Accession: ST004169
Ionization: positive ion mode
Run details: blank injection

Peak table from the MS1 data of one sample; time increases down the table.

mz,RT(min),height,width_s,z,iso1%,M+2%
240.144,13.62,1.3e4,91,-,-,-
203.956,13.62,1.2e4,57,-,-,-
199.133,13.62,1.0e4,14,-,-,-
157.170,13.62,9.9e3,67,-,-,-
153.077,13.62,8.9e3,42,-,-,-
419.315,13.66,1.7e4,14,-,-,-
290.269,13.66,1.6e4,176,-,-,-
243.218,13.66,1.1e4,28,-,-,-
111.044,13.66,1.0e4,16,-,-,-
227.200,13.66,1.0e4,30,-,-,-
223.169,13.66,6.3e3,16,-,-,-
151.096,13.69,1.3e5,55,-,-,-
118.082,13.69,2.6e4,12,-,-,-
142.097,13.69,1.5e4,154,-,-,-
198.112,13.69,1.2e4,82,-,-,-
127.095,13.69,8.8e3,30,-,-,-
192.102,13.69,8.0e3,38,-,-,-
84.045,13.69,7.7e3,12,-,-,-
111.081,13.72,1.4e4,34,-,-,-
133.097,13.72,1.4e4,67,-,-,-
142.061,13.72,1.0e4,117,-,-,-
250.024,13.72,1.0e4,22,-,-,-
182.077,13.72,9.9e3,18,-,-,-
269.211,13.72,8.8e3,14,-,-,-
205.086,13.72,8.6e3,57,-,-,-
106.972,13.72,8.6e3,28,-,-,-
232.154,13.72,8.0e3,20,-,-,-
212.105,13.79,2.0e4,14,-,-,-
227.211,13.79,1.4e4,79,-,-,-
149.128,13.79,9.7e3,22,-,-,-
132.066,13.79,8.0e3,71,-,-,-
198.008,13.79,7.5e3,14,-,-,-
171.120,13.79,7.4e3,28,-,-,-
198.001,13.82,1.3e4,61,-,-,-
138.030,13.86,2.5e4,98,-,-,-
242.078,13.86,9.7e3,30,-,-,-
135.055,13.86,7.2e3,14,-,-,-
76.076,13.89,8.5e4,569,-,-,-
118.082,13.89,2.8e4,12,-,-,-
235.137,13.89,1.6e4,103,-,-,-
